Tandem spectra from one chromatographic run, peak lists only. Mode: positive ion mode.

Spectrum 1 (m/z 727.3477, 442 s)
{180.101, 100%} / {207.090, 38%} / {423.169, 19%}
{181.105, 15%} / {192.080, 13%} / {377.152, 13%}
{235.097, 12%} / {405.158, 10%} / {425.161, 6%}
{305.185, 6%} / {208.094, 5%} / {171.069, 5%}
{406.154, 4%} / {378.152, 4%}

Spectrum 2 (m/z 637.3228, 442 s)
{345.144, 100%} / {346.146, 36%} / {180.102, 25%}
{347.147, 9%} / {151.040, 9%} / {468.251, 8%}
{635.385, 8%} / {145.105, 7%} / {316.171, 7%}
{305.889, 7%} / {244.171, 6%} / {257.155, 6%}
{152.040, 6%} / {181.104, 6%}

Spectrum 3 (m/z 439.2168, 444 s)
{207.091, 100%} / {180.080, 39%} / {235.098, 26%}
{190.064, 24%} / {206.082, 21%} / {178.075, 16%}
{208.094, 15%} / {181.084, 13%} / {191.068, 10%}
{192.074, 9%} / {153.068, 8%} / {437.247, 8%}
{105.066, 7%} / {165.077, 6%}

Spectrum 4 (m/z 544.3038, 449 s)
{162.112, 100%} / {163.116, 13%} / {485.229, 12%}
{341.190, 7%} / {103.040, 5%} / {315.158, 5%}
{180.102, 4%} / {207.087, 4%} / {383.196, 4%}
{181.102, 4%} / {286.135, 4%} / {166.089, 3%}
{104.039, 3%} / {169.096, 3%}

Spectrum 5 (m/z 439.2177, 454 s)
{207.091, 100%} / {180.081, 32%} / {208.095, 26%}
{235.096, 25%} / {153.070, 20%} / {190.066, 20%}
{178.076, 12%} / {155.072, 12%} / {206.083, 11%}
{191.073, 10%} / {179.084, 10%} / {171.068, 9%}
{255.206, 9%} / {236.095, 8%}

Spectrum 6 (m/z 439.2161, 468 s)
{207.089, 100%} / {235.094, 56%} / {206.089, 49%}
{180.081, 37%} / {109.100, 35%} / {192.078, 31%}
{155.070, 30%} / {217.156, 27%} / {284.160, 26%}
{190.068, 25%} / {236.105, 25%} / {208.094, 23%}
{153.072, 23%} / {191.072, 23%}

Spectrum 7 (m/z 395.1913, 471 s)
{155.070, 100%} / {145.098, 43%} / {357.273, 43%}
{310.259, 41%} / {311.263, 32%} / {189.162, 32%}
{205.104, 29%} / {214.167, 29%} / {175.137, 28%}
{146.099, 28%} / {105.073, 27%} / {309.254, 23%}
{147.116, 22%} / {184.121, 21%}

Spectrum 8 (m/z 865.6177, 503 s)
{357.278, 100%} / {177.163, 32%} / {455.314, 32%}
{358.282, 28%} / {233.153, 17%} / {409.309, 17%}
{339.267, 12%} / {456.318, 10%} / {427.319, 9%}
{189.163, 7%} / {219.137, 7%} / {203.178, 7%}
{381.316, 7%} / {178.165, 6%}

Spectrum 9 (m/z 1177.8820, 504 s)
{357.282, 100%} / {358.283, 47%} / {375.290, 30%}
{785.594, 24%} / {786.596, 12%} / {339.268, 9%}
{376.293, 8%} / {359.285, 5%} / {393.299, 3%}
{767.581, 3%} / {787.598, 3%} / {340.271, 3%}
{768.584, 2%}

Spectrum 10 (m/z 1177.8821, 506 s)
{357.281, 100%} / {358.282, 32%} / {375.289, 20%}
{785.592, 12%} / {339.267, 8%} / {786.595, 5%}
{376.292, 5%} / {359.285, 4%} / {767.581, 2%}
{393.298, 2%}

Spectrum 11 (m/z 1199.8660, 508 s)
{413.266, 100%} / {415.279, 91%} / {155.068, 83%}
{414.268, 52%} / {807.558, 28%} / {416.284, 25%}
{205.107, 25%} / {808.570, 20%} / {213.116, 19%}
{141.053, 18%} / {249.132, 15%} / {199.100, 14%}
{417.282, 13%} / {156.073, 12%}

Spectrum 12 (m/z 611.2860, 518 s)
{611.281, 100%} / {301.151, 24%} / {552.276, 18%}
{163.156, 16%} / {423.274, 14%} / {413.231, 12%}
{311.206, 12%} / {349.200, 11%} / {319.185, 11%}
{143.164, 11%} / {293.205, 11%} / {609.376, 10%}
{299.054, 10%} / {165.128, 10%}

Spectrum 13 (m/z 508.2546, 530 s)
{476.255, 100%} / {476.756, 47%} / {433.727, 14%}
{405.216, 12%} / {357.198, 12%} / {207.092, 12%}
{205.118, 11%} / {119.082, 11%} / {165.088, 11%}
{354.184, 11%} / {477.762, 11%} / {185.136, 11%}
{477.250, 11%} / {409.720, 10%}

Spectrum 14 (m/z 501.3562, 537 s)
{501.356, 100%} / {499.375, 18%} / {219.135, 16%}
{233.145, 14%} / {483.337, 11%} / {187.151, 11%}
{499.346, 11%} / {191.180, 11%} / {173.134, 11%}
{121.099, 10%} / {337.265, 9%} / {161.126, 8%}
{141.051, 8%} / {205.120, 8%}

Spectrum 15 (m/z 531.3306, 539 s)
{531.325, 100%} / {513.315, 55%} / {514.320, 27%}
{215.175, 18%} / {279.193, 17%} / {121.111, 16%}
{515.357, 15%} / {529.284, 15%} / {151.122, 15%}
{195.104, 14%} / {168.111, 14%} / {151.072, 13%}
{346.290, 13%} / {393.174, 13%}

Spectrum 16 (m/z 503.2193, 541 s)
{382.181, 100%} / {485.204, 30%} / {383.183, 27%}
{501.352, 26%} / {364.170, 22%} / {384.181, 10%}
{367.159, 10%} / {486.205, 9%} / {314.127, 8%}
{368.167, 7%} / {428.181, 7%} / {293.086, 7%}
{119.087, 6%} / {340.132, 6%}

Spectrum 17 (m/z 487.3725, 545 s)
{487.376, 100%} / {472.324, 11%} / {331.156, 10%}
{485.357, 10%} / {187.152, 9%} / {203.137, 8%}
{441.214, 8%} / {301.146, 8%} / {198.086, 8%}
{426.307, 8%} / {485.316, 7%} / {200.147, 7%}
{387.332, 7%} / {357.275, 7%}

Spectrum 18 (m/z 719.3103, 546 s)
{235.096, 100%} / {207.090, 84%} / {195.090, 76%}
{133.064, 68%} / {371.171, 60%} / {377.151, 59%}
{161.058, 43%} / {673.294, 42%} / {503.234, 34%}
{190.064, 31%} / {362.144, 30%} / {192.079, 29%}
{348.133, 28%} / {379.147, 26%}

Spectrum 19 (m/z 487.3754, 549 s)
{487.375, 100%} / {203.177, 7%} / {147.121, 7%}
{243.162, 6%} / {233.155, 5%} / {193.152, 5%}
{168.057, 4%} / {310.138, 4%} / {284.138, 4%}
{485.378, 4%} / {351.272, 4%} / {251.190, 4%}
{160.114, 4%} / {166.093, 4%}

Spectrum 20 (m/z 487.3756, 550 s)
{487.377, 100%} / {159.118, 9%} / {149.095, 7%}
{215.176, 7%} / {335.185, 7%} / {189.164, 6%}
{153.161, 6%} / {193.014, 6%} / {249.185, 6%}
{292.267, 6%} / {165.088, 6%} / {173.068, 6%}
{344.185, 6%} / {147.118, 6%}

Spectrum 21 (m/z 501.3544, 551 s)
{501.355, 100%} / {499.339, 33%} / {299.200, 15%}
{337.264, 14%} / {203.066, 13%} / {336.270, 9%}
{123.037, 9%} / {303.180, 9%} / {428.189, 9%}
{177.131, 8%} / {181.086, 8%} / {203.143, 8%}
{339.056, 8%} / {131.092, 8%}

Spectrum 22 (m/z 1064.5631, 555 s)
{155.068, 100%} / {392.191, 55%} / {213.113, 54%}
{261.130, 43%} / {374.217, 41%} / {1064.567, 39%}
{173.081, 38%} / {578.277, 37%} / {952.484, 31%}
{143.067, 30%} / {1022.387, 29%} / {673.380, 28%}
{447.204, 27%} / {205.106, 27%}

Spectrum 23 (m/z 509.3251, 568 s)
{509.323, 100%} / {165.086, 23%} / {465.344, 20%}
{466.337, 17%} / {187.152, 12%} / {185.135, 10%}
{105.070, 10%} / {149.102, 9%} / {163.149, 9%}
{164.120, 8%} / {355.241, 8%} / {157.105, 8%}
{289.183, 8%} / {240.061, 8%}

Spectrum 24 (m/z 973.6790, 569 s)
{177.164, 100%} / {469.334, 29%} / {247.170, 24%}
{189.164, 22%} / {470.336, 18%} / {233.155, 16%}
{235.170, 16%} / {178.166, 15%} / {424.318, 14%}
{193.159, 13%} / {203.177, 13%} / {155.070, 11%}
{173.078, 11%} / {363.302, 11%}

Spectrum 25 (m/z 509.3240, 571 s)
{165.089, 100%} / {452.216, 52%} / {507.310, 41%}
{509.327, 39%} / {281.224, 33%} / {166.095, 33%}
{507.285, 32%} / {335.171, 32%} / {135.118, 32%}
{131.081, 31%} / {279.198, 29%} / {184.989, 28%}
{129.029, 26%} / {133.111, 26%}

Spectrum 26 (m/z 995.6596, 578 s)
{509.320, 100%} / {155.068, 90%} / {510.330, 36%}
{649.301, 34%} / {173.078, 28%} / {156.075, 26%}
{99.041, 24%} / {517.274, 23%} / {215.089, 20%}
{129.104, 19%} / {171.115, 18%} / {250.146, 18%}
{465.460, 18%} / {325.076, 17%}

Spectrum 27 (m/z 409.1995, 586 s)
{409.198, 100%} / {155.067, 27%} / {149.096, 13%}
{394.166, 13%} / {193.122, 12%} / {95.048, 11%}
{314.865, 11%} / {324.167, 11%} / {225.156, 11%}
{257.075, 10%} / {235.163, 10%} / {349.194, 10%}
{117.101, 9%} / {216.104, 9%}

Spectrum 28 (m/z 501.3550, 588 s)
{501.356, 100%} / {499.346, 38%} / {133.111, 14%}
{481.342, 11%} / {358.657, 10%} / {433.321, 9%}
{335.251, 8%} / {151.115, 8%} / {189.006, 8%}
{231.155, 8%} / {317.226, 8%} / {99.048, 8%}
{190.126, 8%} / {228.089, 8%}

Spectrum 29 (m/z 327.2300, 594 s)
{327.231, 100%} / {195.083, 18%} / {209.095, 16%}
{123.029, 15%} / {140.153, 14%} / {128.064, 14%}
{182.014, 12%} / {141.013, 12%} / {143.089, 12%}
{325.205, 12%} / {137.139, 12%} / {91.056, 11%}
{178.082, 11%} / {163.111, 10%}

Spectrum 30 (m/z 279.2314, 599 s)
{149.023, 100%} / {275.150, 25%} / {239.135, 16%}
{150.027, 13%} / {257.145, 9%} / {121.025, 6%}
{135.120, 6%} / {107.089, 5%} / {261.218, 4%}
{119.083, 4%} / {153.139, 4%} / {276.157, 4%}
{102.055, 3%} / {191.148, 3%}

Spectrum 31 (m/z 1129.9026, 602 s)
{359.297, 100%} / {360.299, 25%} / {341.285, 14%}
{323.273, 4%} / {342.288, 4%} / {195.138, 4%}
{249.185, 3%} / {149.132, 3%} / {361.301, 3%}
{263.200, 3%} / {209.153, 3%} / {245.226, 3%}
{177.164, 3%} / {163.147, 3%}

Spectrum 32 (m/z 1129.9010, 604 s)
{359.295, 100%} / {360.298, 28%} / {341.285, 17%}
{342.288, 6%} / {323.273, 6%} / {195.138, 5%}
{249.183, 4%} / {135.116, 4%} / {163.148, 4%}
{361.303, 4%} / {245.225, 4%} / {223.169, 3%}
{177.163, 3%} / {149.132, 3%}

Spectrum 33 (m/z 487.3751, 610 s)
{487.376, 100%} / {353.210, 16%} / {173.130, 15%}
{205.160, 13%} / {147.114, 12%} / {132.100, 11%}
{212.120, 11%} / {176.146, 10%} / {107.087, 10%}
{133.100, 10%} / {119.080, 10%} / {175.151, 10%}
{163.143, 9%} / {157.099, 9%}

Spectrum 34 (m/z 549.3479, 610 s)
{257.164, 100%} / {180.101, 15%} / {258.167, 15%}
{547.360, 10%} / {229.172, 8%} / {305.188, 5%}
{227.127, 4%} / {119.084, 4%} / {165.084, 4%}
{335.256, 4%} / {181.104, 3%} / {279.098, 3%}
{493.279, 3%} / {407.262, 3%}

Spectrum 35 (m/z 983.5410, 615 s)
{983.540, 100%} / {155.072, 3%} / {540.310, 1%}
{141.054, 1%} / {127.074, 1%} / {500.760, 1%}
{500.263, 1%} / {353.146, 1%} / {111.043, 1%}
{547.257, 1%} / {609.318, 1%} / {397.283, 1%}
{205.100, 1%} / {359.246, 1%}

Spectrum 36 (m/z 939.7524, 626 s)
{639.489, 100%} / {640.490, 36%} / {357.231, 36%}
{375.242, 19%} / {339.219, 14%} / {641.492, 9%}
{358.231, 8%} / {637.465, 5%} / {340.225, 5%}
{376.244, 3%} / {355.212, 3%} / {155.065, 3%}
{643.478, 3%} / {321.211, 2%}

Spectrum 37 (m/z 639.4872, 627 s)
{357.231, 100%} / {339.220, 84%} / {375.244, 55%}
{321.208, 31%} / {358.237, 22%} / {639.487, 14%}
{340.228, 12%} / {323.255, 11%} / {376.250, 11%}
{359.235, 9%} / {341.206, 8%} / {343.225, 8%}
{177.114, 7%} / {450.137, 7%}

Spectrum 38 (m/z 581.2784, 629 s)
{537.287, 100%} / {538.291, 48%} / {539.293, 12%}
{508.243, 7%} / {522.262, 5%} / {579.262, 3%}
{509.275, 3%} / {449.236, 2%} / {509.260, 2%}

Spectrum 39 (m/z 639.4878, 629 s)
{339.221, 100%} / {357.231, 70%} / {375.241, 33%}
{340.219, 31%} / {321.207, 29%} / {639.489, 27%}
{341.207, 20%} / {358.233, 18%} / {327.228, 18%}
{322.211, 17%} / {376.251, 14%} / {217.064, 14%}
{323.256, 14%} / {147.114, 13%}

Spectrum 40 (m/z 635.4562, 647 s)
{355.216, 100%} / {337.207, 57%} / {635.458, 52%}
{373.227, 48%} / {321.237, 39%} / {356.217, 18%}
{374.229, 18%} / {338.208, 16%} / {328.236, 13%}
{339.191, 8%} / {335.257, 8%} / {336.290, 7%}
{334.253, 6%} / {335.025, 6%}

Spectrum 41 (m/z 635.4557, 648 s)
{355.215, 100%} / {337.207, 69%} / {373.224, 44%}
{635.451, 28%} / {327.227, 27%} / {321.241, 26%}
{338.213, 24%} / {356.218, 20%} / {322.243, 13%}
{328.219, 12%} / {374.222, 11%} / {357.191, 9%}
{335.119, 8%} / {343.211, 8%}

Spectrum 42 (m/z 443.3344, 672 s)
{443.333, 100%} / {165.094, 26%} / {205.116, 20%}
{366.189, 14%} / {236.104, 14%} / {301.142, 14%}
{227.138, 13%} / {175.084, 13%} / {341.176, 13%}
{307.223, 13%} / {346.160, 13%} / {157.102, 13%}
{380.410, 13%} / {242.906, 12%}

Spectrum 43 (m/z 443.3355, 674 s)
{443.334, 100%} / {140.067, 30%} / {441.310, 26%}
{201.165, 24%} / {335.184, 23%} / {119.086, 21%}
{339.196, 19%} / {153.072, 18%} / {158.065, 18%}
{199.994, 18%} / {187.038, 17%} / {202.123, 17%}
{386.181, 17%} / {131.087, 17%}

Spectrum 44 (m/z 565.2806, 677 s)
{565.280, 100%} / {506.269, 13%} / {563.394, 8%}
{180.106, 8%} / {492.246, 7%} / {519.238, 6%}
{287.118, 6%} / {449.315, 6%} / {535.256, 6%}
{477.216, 6%} / {507.271, 6%} / {398.389, 6%}
{520.238, 5%} / {137.051, 5%}

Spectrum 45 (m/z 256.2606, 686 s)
{256.261, 100%} / {199.870, 11%} / {174.067, 11%}
{183.109, 11%} / {102.089, 10%} / {121.103, 10%}
{189.914, 10%} / {145.097, 10%} / {201.179, 9%}
{149.133, 9%} / {116.103, 9%} / {168.921, 9%}
{227.132, 9%} / {79.913, 9%}

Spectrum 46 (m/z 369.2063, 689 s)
{369.205, 100%} / {185.011, 21%} / {247.165, 16%}
{367.288, 15%} / {132.006, 14%} / {121.107, 14%}
{198.994, 13%} / {97.968, 13%} / {244.121, 13%}
{114.968, 13%} / {161.053, 12%} / {229.125, 12%}
{325.179, 12%} / {193.055, 12%}

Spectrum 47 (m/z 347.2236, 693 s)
{105.000, 100%} / {143.014, 65%} / {133.033, 61%}
{161.028, 22%} / {188.189, 15%} / {106.999, 15%}
{171.119, 15%} / {213.171, 14%} / {119.022, 14%}
{90.032, 14%} / {117.021, 13%} / {237.875, 13%}
{302.899, 12%} / {105.998, 12%}

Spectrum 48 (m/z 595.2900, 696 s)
{595.290, 100%} / {535.266, 35%} / {465.263, 17%}
{463.251, 15%} / {469.283, 13%} / {451.238, 13%}
{467.291, 13%} / {180.095, 12%} / {536.278, 12%}
{471.256, 11%} / {345.176, 10%} / {470.269, 10%}
{338.097, 10%} / {580.263, 10%}

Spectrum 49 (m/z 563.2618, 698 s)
{563.261, 100%} / {561.407, 15%} / {504.256, 15%}
{543.392, 8%} / {544.403, 5%} / {489.216, 5%}
{259.179, 4%} / {490.223, 4%} / {281.106, 4%}
{478.830, 4%} / {256.116, 4%} / {299.196, 4%}
{490.267, 4%} / {505.247, 4%}

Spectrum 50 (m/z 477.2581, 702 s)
{477.260, 100%} / {257.074, 17%} / {149.094, 17%}
{208.817, 14%} / {185.007, 14%} / {435.242, 14%}
{461.437, 14%} / {395.109, 13%} / {123.117, 13%}
{262.125, 12%} / {147.123, 12%} / {395.761, 12%}
{274.072, 12%} / {440.346, 12%}

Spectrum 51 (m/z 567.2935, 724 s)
{567.293, 100%} / {509.259, 11%} / {535.268, 10%}
{539.288, 7%} / {540.299, 5%} / {536.274, 4%}
{121.098, 4%} / {510.255, 3%} / {463.243, 3%}
{407.191, 3%} / {479.246, 3%} / {493.255, 3%}
{507.263, 3%} / {318.794, 3%}

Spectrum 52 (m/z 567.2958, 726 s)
{567.293, 100%} / {535.265, 18%} / {536.263, 13%}
{507.239, 11%} / {537.288, 10%} / {509.255, 10%}
{479.248, 9%} / {165.160, 8%} / {232.152, 7%}
{565.385, 7%} / {216.062, 7%} / {480.255, 7%}
{540.295, 7%} / {107.089, 7%}

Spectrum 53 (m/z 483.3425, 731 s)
{465.330, 100%} / {481.370, 61%} / {335.240, 49%}
{172.126, 47%} / {359.293, 43%} / {288.151, 41%}
{143.083, 37%} / {206.194, 37%} / {245.146, 36%}
{242.180, 35%} / {93.069, 35%} / {177.173, 35%}
{225.128, 35%} / {110.074, 34%}

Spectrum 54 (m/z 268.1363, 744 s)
{238.128, 100%} / {202.095, 53%} / {217.119, 52%}
{216.100, 44%} / {210.114, 43%} / {209.107, 38%}
{195.090, 38%} / {197.102, 36%} / {196.097, 35%}
{201.094, 31%} / {204.113, 29%} / {203.106, 27%}
{194.079, 22%} / {218.127, 22%}

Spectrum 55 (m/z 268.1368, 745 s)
{238.126, 100%} / {202.098, 88%} / {209.105, 62%}
{195.091, 51%} / {194.081, 42%} / {217.115, 42%}
{210.112, 37%} / {224.112, 36%} / {216.097, 33%}
{203.106, 28%} / {204.114, 27%} / {223.104, 22%}
{188.078, 21%} / {201.091, 20%}

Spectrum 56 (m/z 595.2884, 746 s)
{595.290, 100%} / {593.272, 79%} / {533.244, 44%}
{535.266, 16%} / {521.242, 13%} / {470.258, 13%}
{593.410, 11%} / {566.203, 11%} / {384.052, 9%}
{462.239, 9%} / {592.435, 9%} / {267.192, 8%}
{295.188, 8%} / {536.291, 8%}

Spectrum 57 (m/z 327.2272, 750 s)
{327.225, 100%} / {145.073, 14%} / {235.898, 14%}
{186.101, 14%} / {212.878, 13%} / {160.957, 12%}
{193.164, 12%} / {149.104, 12%} / {179.168, 12%}
{210.010, 12%} / {231.868, 12%} / {253.131, 12%}
{184.891, 11%} / {279.150, 11%}

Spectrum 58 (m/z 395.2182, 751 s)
{174.989, 100%} / {189.006, 87%} / {173.011, 83%}
{158.993, 73%} / {170.993, 67%} / {185.011, 61%}
{198.999, 61%} / {187.027, 57%} / {199.025, 55%}
{116.976, 52%} / {141.020, 52%} / {172.990, 50%}
{181.052, 45%} / {191.001, 44%}

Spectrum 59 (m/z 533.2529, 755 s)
{507.273, 100%} / {509.291, 67%} / {533.251, 50%}
{463.282, 41%} / {435.251, 37%} / {508.277, 34%}
{447.215, 33%} / {437.267, 33%} / {449.229, 30%}
{433.200, 24%} / {520.242, 24%} / {434.244, 21%}
{506.229, 21%} / {461.231, 20%}

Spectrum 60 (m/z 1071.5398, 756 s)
{537.284, 100%} / {535.269, 50%} / {538.287, 34%}
{536.268, 21%} / {539.289, 5%}

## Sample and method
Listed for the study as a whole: Homo sapiens, Rattus norvegicus
MS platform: maXis
Preparation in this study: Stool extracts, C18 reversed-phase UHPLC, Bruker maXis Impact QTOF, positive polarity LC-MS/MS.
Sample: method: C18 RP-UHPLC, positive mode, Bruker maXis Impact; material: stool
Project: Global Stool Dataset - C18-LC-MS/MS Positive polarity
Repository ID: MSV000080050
